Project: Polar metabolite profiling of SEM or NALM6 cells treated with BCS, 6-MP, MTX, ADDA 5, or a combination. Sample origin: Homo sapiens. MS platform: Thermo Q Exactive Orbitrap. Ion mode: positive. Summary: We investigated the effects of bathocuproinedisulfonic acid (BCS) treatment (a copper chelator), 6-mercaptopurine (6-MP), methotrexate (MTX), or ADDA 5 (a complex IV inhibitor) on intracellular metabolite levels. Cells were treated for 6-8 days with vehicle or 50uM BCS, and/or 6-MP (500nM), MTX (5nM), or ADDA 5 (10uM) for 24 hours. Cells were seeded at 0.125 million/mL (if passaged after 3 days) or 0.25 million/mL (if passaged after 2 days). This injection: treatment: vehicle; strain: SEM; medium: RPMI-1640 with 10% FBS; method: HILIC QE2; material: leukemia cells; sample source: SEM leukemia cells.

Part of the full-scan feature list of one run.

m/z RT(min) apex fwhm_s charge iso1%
791.152 10.22 1.3e5 9 - -
630.070 10.24 1.1e6 15 1 22
167.068 10.24 9.7e5 18 - -
177.087 10.24 7.2e5 29 - -
72.044 10.24 6.8e5 16 - -
419.315 10.24 5.2e5 608 - -
259.092 10.24 3.9e5 19 - -
178.071 10.24 3.6e5 34 - -
190.071 10.24 2.8e5 47 - -
385.069 10.24 2.7e5 18 - -
175.071 10.24 2.6e5 26 - -
625.114 10.24 2.3e5 10 - -
88.021 10.24 2.2e5 94 - -
139.050 10.24 2.1e5 63 - -
212.055 10.24 2.1e5 31 - -
422.035 10.24 1.9e5 9 - -
384.093 10.24 1.9e5 23 - -
437.140 10.24 1.7e5 9 - -
195.123 10.24 1.7e5 22 - -
172.141 10.24 1.4e5 28 - -
299.087 10.24 1.4e5 16 - -
73.028 10.24 1.4e5 13 - -
228.196 10.27 5.9e5 435 - -
74.023 10.27 4.9e5 19 - -
426.990 10.27 4.0e5 12 - -
310.112 10.27 3.8e5 34 - -
170.058 10.27 3.5e5 25 - -
615.153 10.27 3.2e5 12 - -
255.008 10.27 2.1e5 18 - -
148.066 10.27 2.1e5 19 - -
487.140 10.27 2.1e5 13 - -
460.203 10.27 1.9e5 82 - -
396.113 10.27 1.9e5 32 - -
391.097 10.27 1.7e5 34 - -
213.160 10.27 1.7e5 541 - -
123.100 10.27 1.7e5 20 - -
189.087 10.27 1.4e5 12 - -
415.080 10.29 7.2e5 31 1 41
305.097 10.29 5.1e5 22 - -
652.052 10.29 2.9e5 18 - -
431.092 10.29 2.8e5 22 - -
90.055 10.29 2.7e5 35 - -
323.108 10.29 2.5e5 22 - -
287.087 10.29 2.5e5 25 - -
312.092 10.29 1.8e5 53 - -
350.107 10.29 1.5e5 32 - -
228.232 10.29 1.3e5 18 - -
276.118 10.32 6.0e5 18 - -
429.059 10.32 4.4e5 16 - -
244.190 10.32 3.2e5 439 - -
126.055 10.32 3.2e5 28 - -
259.056 10.32 3.0e5 16 - -
185.056 10.32 2.8e5 23 - -
149.071 10.32 2.6e5 31 - -
256.030 10.32 2.6e5 22 - -
197.056 10.32 2.6e5 15 - -
433.108 10.32 2.5e5 26 - -
577.090 10.32 2.3e5 9 - -
414.060 10.32 2.3e5 23 - -
380.167 10.32 1.9e5 26 - -
380.118 10.32 1.8e5 25 - -
393.113 10.32 1.6e5 12 - -
226.034 10.32 1.5e5 19 - -
341.097 10.32 1.5e5 13 - -
239.149 10.32 1.4e5 10 - -
274.092 10.32 1.3e5 15 - -
451.119 10.34 6.9e5 18 - -
301.066 10.34 5.1e5 16 - -
265.103 10.34 4.8e5 38 - -
356.129 10.34 4.6e5 13 - -
254.087 10.34 4.5e5 15 - -
233.077 10.34 4.0e5 35 - -
286.055 10.34 3.7e5 22 - -
100.039 10.34 2.6e5 16 - -
285.094 10.34 2.1e5 140 - -
406.097 10.34 1.9e5 29 - -
366.084 10.34 1.9e5 23 - -
452.103 10.34 1.7e5 35 - -
139.056 10.34 1.7e5 25 - -
104.034 10.34 1.5e5 12 - -
208.081 10.34 1.5e5 22 - -
371.060 10.34 1.4e5 12 - -
139.039 10.34 1.3e5 16 - -
252.071 10.34 1.2e5 28 - -
369.113 10.34 1.2e5 13 - -
257.076 10.36 1.2e6 37 - -
407.042 10.36 1.2e6 12 - -
266.087 10.36 1.1e6 44 - -
156.029 10.36 1.1e6 16 - -
128.034 10.36 1.1e6 22 - -
239.066 10.36 9.8e5 19 1 17
384.076 10.36 6.8e5 6 - -
303.082 10.36 6.4e5 26 - -
338.119 10.36 5.6e5 13 - -
234.061 10.36 5.3e5 16 - -
173.056 10.36 4.5e5 20 - -
251.087 10.36 4.3e5 12 - -
242.066 10.36 4.0e5 20 - -
360.113 10.36 4.0e5 13 - -
757.087 10.36 4.0e5 10 - -
